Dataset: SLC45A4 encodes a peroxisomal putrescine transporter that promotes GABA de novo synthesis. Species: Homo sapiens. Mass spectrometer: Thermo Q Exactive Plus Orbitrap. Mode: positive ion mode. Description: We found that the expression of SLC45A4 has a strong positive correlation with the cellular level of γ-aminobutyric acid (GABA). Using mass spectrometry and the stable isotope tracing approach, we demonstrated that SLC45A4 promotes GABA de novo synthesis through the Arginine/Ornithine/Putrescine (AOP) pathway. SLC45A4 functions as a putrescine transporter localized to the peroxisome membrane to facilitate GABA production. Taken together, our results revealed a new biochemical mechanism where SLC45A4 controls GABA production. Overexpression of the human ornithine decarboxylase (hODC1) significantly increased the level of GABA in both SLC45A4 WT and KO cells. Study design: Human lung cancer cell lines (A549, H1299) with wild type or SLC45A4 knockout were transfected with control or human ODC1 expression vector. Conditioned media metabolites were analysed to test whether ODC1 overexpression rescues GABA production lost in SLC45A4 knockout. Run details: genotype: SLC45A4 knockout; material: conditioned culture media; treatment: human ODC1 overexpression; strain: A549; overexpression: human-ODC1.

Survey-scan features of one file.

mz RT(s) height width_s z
297.217 187 1.1e5 33 -
214.943 187 6.4e4 5 -
722.016 187 4.1e4 7 -
243.064 187 3.8e4 12 -
714.028 188 4.6e4 7 -
216.940 188 4.1e4 4 -
168.961 188 4.0e4 28 -
198.062 188 6.7e4 5 -
232.066 188 5.2e4 22 -
90.055 188 3.8e4 67 -
718.022 189 8.9e4 11 -
720.019 189 7.7e4 6 -
118.061 189 4.9e4 20 -
220.118 189 4.6e4 48 -
144.040 189 1.8e5 21 -
250.057 189 9.2e4 7 -
528.180 189 3.9e4 7 -
113.054 189 5.3e4 21 -
115.062 189 4.3e4 69 -
150.113 190 1.0e5 14 -
215.983 190 6.7e4 26 -
573.936 190 4.0e4 3 -
222.113 191 3.9e4 26 -
305.157 191 4.1e4 17 -
252.171 193 4.8e4 19 -
177.044 193 3.8e4 14 -
340.047 193 1.2e5 17 -
707.075 193 9.0e4 17 -
446.054 193 8.3e4 17 -
553.059 193 7.5e4 14 -
554.057 193 6.5e4 12 -
448.051 194 5.0e4 17 -
482.405 194 3.9e4 56 -
710.070 194 4.3e4 15 -
336.053 195 7.6e4 18 -
552.060 195 7.2e4 14 -
342.044 195 5.4e4 17 -
179.041 195 4.3e4 17 -
391.053 195 4.2e4 16 -
555.056 195 3.8e4 8 -
338.050 196 1.7e5 15 -
721.054 196 5.4e4 14 -
719.058 196 1.6e5 18 -
551.062 196 5.9e4 14 -
716.061 198 7.0e4 14 -
444.057 198 7.2e4 17 -
573.936 198 4.9e4 6 -
393.050 198 4.0e4 15 -
174.957 199 4.6e4 31 -
550.063 199 3.8e4 10 -
499.057 200 4.0e4 13 -
251.041 201 6.0e4 19 -
222.170 201 3.9e4 20 -
141.041 201 1.5e5 21 -
595.934 202 5.0e4 1 -
222.062 203 5.3e4 22 -
196.035 203 3.9e4 19 -
138.030 204 2.1e5 21 -
184.035 204 4.1e4 20 -
158.067 204 4.0e4 19 -
158.056 204 7.9e4 21 -
214.036 204 6.1e4 22 -
322.213 204 3.9e4 30 -
249.073 205 1.5e5 10 -
344.207 205 4.3e4 22 -
714.028 205 4.1e4 9 -
143.056 205 9.6e4 25 -
179.056 205 3.8e4 12 -
116.046 205 8.0e4 22 -
241.095 205 6.7e4 10 -
152.057 206 1.3e5 5 -
183.051 206 1.0e5 13 -
140.045 206 7.2e4 13 -
209.128 206 3.9e4 13 -
139.061 207 1.7e5 25 -
221.078 207 1.5e5 9 -
156.040 207 1.4e5 23 -
182.067 207 8.4e4 44 -
113.035 207 6.1e4 23 -
284.295 207 4.7e4 21 -
716.024 207 7.3e4 14 -
188.128 207 5.9e4 13 -
256.263 207 5.1e4 72 -
274.201 207 1.1e5 10 -
214.943 207 6.1e4 15 -
722.017 207 4.3e4 13 -
167.107 207 3.9e4 37 -
293.196 208 3.8e4 94 -
243.064 208 5.0e4 21 -
392.264 208 4.8e4 9 -
88.040 208 4.2e4 85 -
189.074 209 8.3e4 8 -
82.946 209 7.8e4 22 -
201.073 210 1.2e5 39 -
157.076 210 6.2e4 6 -
323.197 210 4.4e4 78 -
216.940 210 4.2e4 11 -
606.871 211 3.9e4 3 -
614.939 211 1.9e5 4 -
597.912 211 1.9e5 4 -
